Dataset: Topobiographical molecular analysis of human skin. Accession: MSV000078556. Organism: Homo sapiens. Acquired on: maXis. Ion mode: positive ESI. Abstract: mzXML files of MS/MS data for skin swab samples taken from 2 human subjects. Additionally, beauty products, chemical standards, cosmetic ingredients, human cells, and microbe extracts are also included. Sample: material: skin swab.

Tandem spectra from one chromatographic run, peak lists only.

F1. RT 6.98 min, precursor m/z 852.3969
major, > 15 %: [105.032,177.090,577.299]
minor, ≤ 15 %: [95.088,106.037,107.084,111.043,123.043,129.055,137.098,175.166,178.093,179.093,183.105,201.114,263.050,277.102,281.056,292.912,305.140,307.189,377.196,421.207,437.153,453.295,494.264,495.213,511.313,578.300,579.303,599.282,617.290,666.302,835.368,836.375,848.620]

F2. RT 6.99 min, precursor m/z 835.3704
major, > 15 %: [105.033,177.088,377.196,493.269,577.294,578.308]
minor, ≤ 15 %: [145.099,175.111,178.093,201.110,217.091,231.064,241.110,243.140,263.043,302.140,378.197,421.214,425.223,441.263,491.318,494.272,564.419,585.441,615.729,621.277,652.681,701.406,739.032,798.483,815.435,831.440,831.484,832.491,833.421,833.465]

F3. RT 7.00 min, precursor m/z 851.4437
major, > 15 %: [377.194,851.439]
minor, ≤ 15 %: [101.060,105.033,111.043,123.042,129.053,177.090,178.092,183.099,201.112,215.124,270.177,375.297,378.197,399.176,417.184,492.252,493.260,565.250,577.292,583.269,637.316,638.334,651.329,779.384,830.455,831.469,835.369,836.358,837.360,847.489,848.486,848.614,849.506,849.559]

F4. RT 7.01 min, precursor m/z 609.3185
major, > 15 %: [105.033,163.074,177.091,221.115,377.199,473.269,502.815,609.316]
minor, ≤ 15 %: [101.057,106.038,111.045,117.084,162.839,164.077,174.123,213.119,227.044,228.133,273.166,276.155,283.085,295.224,305.744,401.213,418.680,437.656,440.736,442.821,482.540,507.280,526.430,531.390,577.293,578.209,578.907,603.805]

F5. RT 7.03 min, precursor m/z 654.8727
major, > 15 %: [129.053,201.110,273.168,274.171,328.185,365.133,401.214,428.236,473.269,546.303,548.284,646.359,648.351,654.870]
minor, ≤ 15 %: [101.060,111.042,183.101,202.113,255.159,312.154,337.098,348.177,366.139,402.220,448.234,448.734,528.293,537.292,545.806,548.788,601.323,609.836,612.307,645.860,646.867,648.846]

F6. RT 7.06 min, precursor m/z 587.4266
major, > 15 %: [377.195,579.409,587.421]
minor, ≤ 15 %: [102.068,111.043,115.073,124.081,133.085,134.086,137.035,144.076,177.090,273.169,288.150,333.187,393.199,421.244,427.300,435.318,459.172,479.166,523.838,571.299,578.913,579.913,580.408,581.388,581.894,584.321]

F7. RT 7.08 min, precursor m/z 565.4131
major, > 15 %: [556.895,557.398,565.410]
minor, ≤ 15 %: [102.066,129.053,133.085,177.112,201.108,255.195,273.169,276.149,285.272,327.249,328.259,329.313,345.257,375.194,377.215,401.224,441.210,461.267,527.354,528.355,545.367,548.366,557.900,558.404,559.375,559.879,562.391,563.387]

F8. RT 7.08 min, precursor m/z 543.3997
major, > 15 %: [534.883,543.396]
minor, ≤ 15 %: [102.061,111.042,124.079,133.085,135.091,177.112,200.129,201.108,273.167,289.158,295.692,327.248,328.257,342.194,345.261,377.216,385.268,393.803,437.856,527.359,535.383,535.884,536.385,537.360,537.861,538.363,540.442]

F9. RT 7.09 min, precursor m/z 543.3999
major, > 15 %: [534.883,543.396]
minor, ≤ 15 %: [102.066,124.082,133.084,173.125,177.110,183.101,201.110,254.143,273.171,285.278,327.251,328.254,333.181,337.100,345.269,377.214,394.300,401.217,436.772,437.252,509.994,526.375,527.359,535.385,535.885,536.005,537.361,537.865,538.361,540.456]

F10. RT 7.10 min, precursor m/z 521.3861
major, > 15 %: [512.870,513.372,521.383]
minor, ≤ 15 %: [105.031,123.048,133.084,177.090,177.109,178.097,221.135,285.273,317.707,329.301,333.181,414.764,504.352,512.947,513.871,514.377,515.348,515.849,516.361,519.241,519.289,519.318]

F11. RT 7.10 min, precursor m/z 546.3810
major, > 15 %: [133.084,527.355,534.881,535.382,535.889,537.863,543.395,543.897,544.398,546.375]
minor, ≤ 15 %: [101.059,129.053,201.110,217.078,221.137,245.137,273.168,327.252,328.256,333.185,339.716,377.210,401.217,437.274,439.245,443.300,445.779,526.367,537.360,538.370]

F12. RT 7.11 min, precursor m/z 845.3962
major, > 15 %: [845.393]
minor, ≤ 15 %: [105.033,109.098,123.043,129.053,177.091,178.091,179.095,185.110,201.110,255.158,301.163,302.166,369.158,377.204,378.200,423.198,469.201,501.261,502.267,523.254,545.236,578.305,589.478,599.283,600.283,669.305,723.353,724.347,745.332,746.575,751.518,752.518,841.445,842.435,843.434]

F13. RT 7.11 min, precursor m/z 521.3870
major, > 15 %: [512.870,513.371,515.348,521.383]
minor, ≤ 15 %: [102.064,117.091,124.077,133.084,177.089,177.114,221.135,261.157,285.278,295.685,329.303,333.188,350.272,352.749,372.284,374.263,377.207,393.795,399.181,407.163,414.759,417.241,421.243,513.873,514.377,515.847,516.352]

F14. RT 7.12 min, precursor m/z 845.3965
major, > 15 %: [845.391]
minor, ≤ 15 %: [105.030,111.043,117.069,123.037,129.048,143.085,177.090,178.094,183.099,201.112,251.047,269.097,274.954,301.163,302.167,377.195,417.193,435.222,469.206,479.270,502.278,523.254,545.230,546.235,599.290,723.357,724.351,746.350,746.557,751.520,799.378,827.312,841.433,842.439,842.755]

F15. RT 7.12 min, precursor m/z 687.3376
major, > 15 %: [687.334]
minor, ≤ 15 %: [105.031,106.034,111.045,143.107,166.131,177.089,178.098,179.093,201.119,205.084,215.103,217.187,233.175,271.154,299.192,345.134,345.199,346.285,349.199,365.134,369.221,377.197,378.198,401.217,478.687,479.196,495.319,504.311,510.406,527.355,545.240,592.171,673.398,684.382,685.316]

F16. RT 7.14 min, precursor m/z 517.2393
major, > 15 %: [177.090,457.174,517.237]
minor, ≤ 15 %: [101.059,105.033,111.043,123.042,128.083,129.053,178.093,183.100,201.111,202.115,255.156,257.069,273.168,274.174,275.079,276.086,329.124,361.094,377.197,379.106,385.118,398.220,398.719,400.195,401.213,408.684,439.162,441.174,448.234,448.735,458.177,495.251,500.252]

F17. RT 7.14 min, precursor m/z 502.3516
major, > 15 %: [105.032,111.043,177.091,178.093,201.112,202.114,273.168,274.169,328.688,401.216,491.361,493.338,499.373,502.350]
minor, ≤ 15 %: [101.060,112.047,128.084,129.053,130.058,179.095,183.099,203.119,228.134,255.157,328.186,329.190,377.199,402.223,403.218,473.272,474.278,490.855,491.857,493.839,499.879,500.365]

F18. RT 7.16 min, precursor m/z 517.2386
major, > 15 %: [105.033,177.090,517.237]
minor, ≤ 15 %: [106.035,111.043,123.042,129.056,178.093,183.099,201.112,239.057,255.154,257.068,258.067,259.084,273.167,275.078,293.091,329.135,361.096,369.131,377.193,379.102,383.212,385.117,397.721,400.192,401.213,437.744,439.161,441.176,448.237,457.173,458.175,509.255,515.265]

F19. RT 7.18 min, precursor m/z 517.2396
major, > 15 %: [177.090,457.176,517.236]
minor, ≤ 15 %: [95.048,101.059,105.032,111.043,123.041,141.112,178.092,183.103,201.108,239.062,245.052,257.069,269.103,273.169,275.082,275.202,331.703,361.093,377.196,379.108,385.115,397.721,400.197,439.161,440.172,441.167,448.233,448.740,458.167,499.236,509.259,515.253,515.356]

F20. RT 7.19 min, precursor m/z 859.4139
major, > 15 %: [859.408]
minor, ≤ 15 %: [105.032,106.036,111.042,115.075,123.042,129.054,177.090,178.091,183.102,201.109,255.157,315.177,316.183,345.128,377.195,423.201,483.217,484.217,516.286,537.264,545.232,546.236,578.301,580.300,599.281,683.320,737.377,738.371,745.343,746.340,855.455,855.588,856.463,856.598,857.466]

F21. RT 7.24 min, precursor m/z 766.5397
major, > 15 %: [766.533]
minor, ≤ 15 %: [101.057,101.091,111.042,133.085,141.111,149.136,152.064,177.089,189.091,199.120,202.116,203.107,217.040,236.047,241.142,251.044,341.103,349.129,371.306,377.195,391.742,393.295,421.223,441.236,522.723,525.741,525.773,527.228,530.264,731.469,762.580,762.961,763.575,764.599,765.010]

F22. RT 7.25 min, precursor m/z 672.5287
major, > 15 %: [655.498,672.525]
minor, ≤ 15 %: [111.046,117.091,131.070,133.084,161.119,177.112,178.110,197.221,221.136,239.148,241.250,265.164,283.174,285.278,309.191,327.247,329.304,330.310,345.254,353.214,373.337,377.195,378.193,397.240,401.213,415.257,435.229,441.264,459.280,527.363,611.466,612.473,643.005,656.502]

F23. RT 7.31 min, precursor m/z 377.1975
major, > 15 %: [105.033,177.090,377.194]
minor, ≤ 15 %: [101.059,105.066,106.037,107.037,111.043,121.065,123.043,129.054,130.073,137.955,152.066,153.072,158.996,159.081,165.091,175.014,178.094,179.098,183.102,196.971,201.111,209.098,215.021,221.009,226.066,233.187,235.058,248.313,251.045,252.048,255.159,269.114,375.208]

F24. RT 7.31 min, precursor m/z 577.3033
major, > 15 %: [105.032,111.042,177.090,273.168,341.267,401.216,541.372,559.381,560.391,577.299]
minor, ≤ 15 %: [101.059,123.041,129.054,137.094,178.093,179.095,183.107,184.100,201.109,215.126,255.153,269.209,273.203,274.174,327.252,329.165,342.271,359.276,377.200,402.218,415.231,429.242,455.292,473.305,487.325,542.377]

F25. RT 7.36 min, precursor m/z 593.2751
major, > 15 %: [593.271]
minor, ≤ 15 %: [105.031,123.040,145.092,177.090,177.118,178.096,189.132,211.118,215.129,219.092,269.133,271.189,273.160,281.297,289.096,320.185,337.110,341.262,342.285,355.280,369.148,377.191,399.274,401.214,406.308,416.239,423.208,429.241,494.143,497.117,505.539,568.317,573.409,574.397,590.430]

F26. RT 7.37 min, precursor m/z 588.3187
major, > 15 %: [105.033,177.089,377.194,449.254]
minor, ≤ 15 %: [111.043,115.073,123.044,124.045,145.119,178.094,201.108,217.075,232.126,245.084,251.043,257.067,264.250,267.159,269.218,285.087,299.137,308.151,309.143,310.129,321.185,341.264,365.129,369.652,378.197,392.709,450.247,522.277,523.337,553.370,571.336,588.315]

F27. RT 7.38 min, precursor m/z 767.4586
major, > 15 %: [251.046,767.454]
minor, ≤ 15 %: [105.034,111.042,129.055,172.111,177.089,201.111,211.090,233.037,243.156,252.049,281.169,283.261,292.129,369.298,375.206,376.214,377.190,381.112,401.215,403.218,413.188,421.256,423.263,441.201,443.267,495.252,530.268,577.308,578.309,641.315,674.411,695.391,763.502,764.504]

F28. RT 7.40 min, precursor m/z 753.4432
major, > 15 %: [365.134,366.137,753.437]
minor, ≤ 15 %: [105.032,111.043,151.096,163.075,201.108,251.046,252.047,315.243,343.153,347.312,348.317,364.341,366.192,367.143,368.140,391.200,392.207,441.209,481.275,495.258,642.316]

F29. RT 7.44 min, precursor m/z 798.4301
major, > 15 %: [251.046,391.202]
minor, ≤ 15 %: [153.069,233.035,252.049,253.051,392.205,393.206,413.184]

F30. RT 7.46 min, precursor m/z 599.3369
major, > 15 %: [105.032,177.090,377.195,378.198]
minor, ≤ 15 %: [106.037,107.041,111.044,123.043,137.034,155.045,155.099,178.095,183.101,195.101,201.112,215.068,232.129,247.072,251.045,265.083,266.087,277.181,295.194,309.277,310.272,337.138,379.201,405.240,406.241,459.176,460.197,477.296,478.308,596.383,597.387]

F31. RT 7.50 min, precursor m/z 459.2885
major, > 15 %: [145.121,319.130,459.284]
minor, ≤ 15 %: [101.096,119.080,131.088,144.910,146.128,158.010,175.015,177.097,183.028,193.026,199.026,201.030,203.008,212.965,217.041,219.039,245.055,251.050,251.166,259.076,263.064,264.063,279.225,320.134,321.135,387.198,403.229,415.183,415.266,416.191,416.288,421.355,457.305]

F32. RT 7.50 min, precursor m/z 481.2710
major, > 15 %: [341.111,481.268]
minor, ≤ 15 %: [105.033,144.824,153.083,155.008,165.121,168.133,179.087,195.101,202.113,233.114,234.113,251.044,253.123,254.137,255.158,272.156,310.168,311.234,320.126,321.132,342.115,413.186,443.381,451.464,461.287,466.379]

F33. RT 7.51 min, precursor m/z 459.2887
major, > 15 %: [145.121,175.015,319.130,320.132,459.285]
minor, ≤ 15 %: [89.059,113.092,146.123,147.115,161.131,176.018,185.115,193.025,200.199,201.030,215.114,228.136,231.075,245.058,251.045,258.056,259.988,263.066,264.067,306.019,308.986,310.964,316.170,319.037,321.135,415.301,442.371,457.164,457.248,457.303,457.353]

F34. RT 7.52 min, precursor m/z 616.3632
major, > 15 %: [105.032,177.090,377.195,378.197]
minor, ≤ 15 %: [101.059,106.036,111.043,123.042,129.053,137.034,137.096,178.093,183.101,201.111,202.115,255.158,257.069,265.082,274.168,275.078,295.198,328.188,328.686,379.201,401.214,405.236,406.240,428.247,448.234,448.732,477.296,478.299,500.249,599.336,600.336,601.337]

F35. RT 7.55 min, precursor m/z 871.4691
major, > 15 %: [185.113,341.111,481.268,482.269]
minor, ≤ 15 %: [111.045,129.053,146.978,177.095,179.106,186.116,196.995,201.111,204.882,229.890,247.073,265.160,332.290,342.114,343.113,459.283,459.381,473.272,483.271,529.276,569.750,570.249,659.255,724.934,758.733,837.517,838.512,855.527,857.541,868.460]

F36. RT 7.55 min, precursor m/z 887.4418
major, > 15 %: [111.042,163.073,177.090,365.136,481.266,577.296,885.424,887.438]
minor, ≤ 15 %: [105.034,164.077,201.107,209.023,255.157,311.144,343.208,363.179,364.182,377.196,409.203,459.298,482.271,494.315,505.248,511.247,512.257,545.245,563.288,564.294,599.276,706.353,763.389,764.388,765.414,766.383,883.493,884.438]

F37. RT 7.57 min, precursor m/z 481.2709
major, > 15 %: [481.268]
minor, ≤ 15 %: [103.040,130.947,131.100,133.085,148.079,164.105,177.109,185.114,197.006,197.119,199.072,220.085,225.074,236.125,251.042,252.131,254.130,257.319,265.253,287.210,309.280,310.202,310.280,317.161,321.135,341.111,342.114,349.158,380.352,386.319,427.661,462.290,478.226,479.288,479.342]

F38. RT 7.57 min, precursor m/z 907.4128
major, > 15 %: [105.032,163.074,545.234,907.406]
minor, ≤ 15 %: [99.043,111.042,123.046,135.078,164.082,177.090,201.109,222.078,262.122,364.181,377.196,378.195,385.164,394.193,423.197,424.199,436.268,462.202,481.270,484.258,514.249,515.236,546.243,562.362,585.261,681.821,764.389,785.385,786.359,903.447,905.470,905.516]

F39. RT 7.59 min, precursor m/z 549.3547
major, > 15 %: [549.350]
minor, ≤ 15 %: [119.082,120.969,142.027,156.042,157.094,177.028,177.110,180.145,185.114,201.125,227.087,229.146,252.049,255.047,265.080,308.193,313.281,321.110,378.197,407.255,410.197,413.174,447.283,498.465,499.380,502.847,503.302,513.371,524.825,527.997,529.371,530.378,536.992,546.297,547.253]

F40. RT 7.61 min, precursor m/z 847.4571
major, > 15 %: [457.254,458.257]
minor, ≤ 15 %: [101.061,105.031,111.042,128.085,129.054,173.156,177.091,178.094,183.100,201.111,251.049,256.161,273.167,328.185,345.134,401.216,402.222,417.188,428.740,459.259,473.273,474.277,528.291,528.793,529.260,601.321,628.347,628.838,629.338,673.384,728.903,729.385,802.438,828.946]
